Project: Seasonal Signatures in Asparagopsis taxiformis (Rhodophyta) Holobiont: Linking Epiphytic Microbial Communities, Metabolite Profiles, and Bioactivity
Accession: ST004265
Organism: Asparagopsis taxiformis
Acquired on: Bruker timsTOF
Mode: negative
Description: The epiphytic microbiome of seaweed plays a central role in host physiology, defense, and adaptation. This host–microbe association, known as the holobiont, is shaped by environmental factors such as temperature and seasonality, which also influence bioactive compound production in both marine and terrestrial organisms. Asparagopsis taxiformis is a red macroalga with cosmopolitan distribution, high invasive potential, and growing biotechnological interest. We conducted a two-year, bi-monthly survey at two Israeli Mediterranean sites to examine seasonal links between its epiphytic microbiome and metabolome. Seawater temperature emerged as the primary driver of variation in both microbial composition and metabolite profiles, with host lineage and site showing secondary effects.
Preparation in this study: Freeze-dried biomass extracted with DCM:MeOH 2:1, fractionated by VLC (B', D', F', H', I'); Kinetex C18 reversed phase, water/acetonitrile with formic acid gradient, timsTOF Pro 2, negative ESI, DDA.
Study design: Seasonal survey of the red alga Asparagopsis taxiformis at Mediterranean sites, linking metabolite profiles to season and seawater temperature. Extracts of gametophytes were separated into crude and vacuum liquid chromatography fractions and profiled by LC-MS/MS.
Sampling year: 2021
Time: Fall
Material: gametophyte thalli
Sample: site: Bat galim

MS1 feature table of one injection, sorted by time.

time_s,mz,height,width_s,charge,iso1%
34,321.069,2.1e3,9,-,-
36,288.013,2.7e3,10,-,-
36,289.009,2.3e3,10,-,-
36,284.995,1.9e3,8,-,-
38,302.989,2.8e3,11,-,-
38,220.996,2.8e3,20,-,-
38,160.977,2.8e3,12,-,-
38,374.993,2.7e3,14,-,-
38,158.998,2.1e3,12,-,-
38,112.986,1.7e3,12,-,-
38,459.017,1.5e3,7,-,-
39,178.845,2.5e3,10,-,-
39,180.842,2.4e3,8,-,-
39,272.996,1.8e3,7,-,-
39,330.984,1.6e3,7,-,-
41,101.010,2.5e3,13,-,-
41,274.994,1.6e3,8,-,-
42,194.942,2.1e3,24,-,-
45,386.959,1.5e3,19,-,-
46,172.941,1.4e3,15,-,-
51,439.647,2.2e3,42,-,-
51,435.652,2.0e3,42,-,-
53,299.876,2.4e3,42,-,-
55,442.642,2.0e3,109,-,-
64,227.831,1.5e3,54,-,-
70,194.942,1.2e3,9,-,-
99,439.647,1.3e3,32,-,-
99,172.843,1.1e3,8,-,-
108,141.017,1.5e3,24,-,-
114,561.559,1.2e3,5,-,-
116,256.903,1.3e3,26,-,-
117,218.007,1.4e3,8,-,-
125,426.694,2.0e3,60,-,-
135,222.915,1.4e3,16,-,-
135,561.558,1.2e3,20,-,-
149,222.915,1.3e3,8,-,-
151,369.835,1.1e3,9,-,-
161,227.831,1.9e3,54,-,-
162,369.835,1.5e3,7,-,-
167,244.932,2.1e3,42,-,-
178,256.903,2.1e3,67,-,-
178,369.835,1.3e3,7,-,-
179,166.898,2.6e3,86,-,-
205,260.893,1.4e3,21,-,-
206,156.943,1.4e3,15,-,-
207,198.918,1.8e3,47,-,-
209,220.900,1.6e3,7,-,-
214,226.830,1.6e3,20,-,-
222,288.886,1.3e3,14,-,-
228,264.908,1.3e3,13,-,-
229,260.893,1.4e3,36,-,-
230,360.736,2.2e3,41,-,-
232,358.738,2.3e3,50,-,-
237,140.978,1.4e3,4,-,-
241,224.916,1.4e3,57,-,-
242,100.986,2.4e3,214,-,-
244,226.830,1.4e3,19,-,-
249,288.887,1.4e3,24,-,-
251,328.880,2.2e3,138,-,-
251,394.851,1.9e3,114,-,-
256,372.823,1.3e3,6,-,-
257,350.870,1.3e3,8,-,-
258,194.906,2.0e3,121,-,-
259,310.877,1.3e3,15,-,-
268,437.193,2.1e3,16,-,-
268,202.976,1.6e3,12,-,-
268,350.871,1.3e3,9,-,-
271,288.887,1.4e3,7,-,-
273,347.125,2.3e3,25,-,-
274,264.908,1.1e3,8,-,-
276,248.923,2.1e3,23,-,-
279,224.916,1.3e3,20,-,-
286,184.823,1.5e3,28,-,-
287,454.746,2.5e3,9,-,-
287,452.747,1.4e3,4,-,-
287,117.929,1.3e3,22,-,-
289,157.123,2.0e3,9,-,-
292,144.965,1.5e3,33,-,-
295,350.870,1.6e3,22,-,-
296,386.854,2.0e3,5,-,-
297,156.067,2.4e3,7,-,-
297,244.906,1.4e3,39,-,-
300,246.930,1.5e3,14,-,-
302,190.899,2.3e3,8,-,-
303,192.897,2.6e3,9,-,-
303,460.671,2.3e3,7,-,-
304,117.929,1.2e3,9,-,-
305,166.957,1.4e3,9,-,-
305,416.842,1.2e3,7,-,-
306,458.637,1.5e3,6,-,-
307,460.635,2.2e3,8,-,-
309,190.051,2.2e3,7,-,-
311,299.045,2.3e3,26,-,-
311,350.870,1.3e3,10,-,-
315,182.989,1.4e3,86,-,-
315,301.052,1.4e3,20,-,-
317,473.021,1.7e3,7,-,-
317,246.930,1.3e3,5,-,-
318,241.075,1.8e3,28,-,-
325,500.123,2.1e3,7,-,-
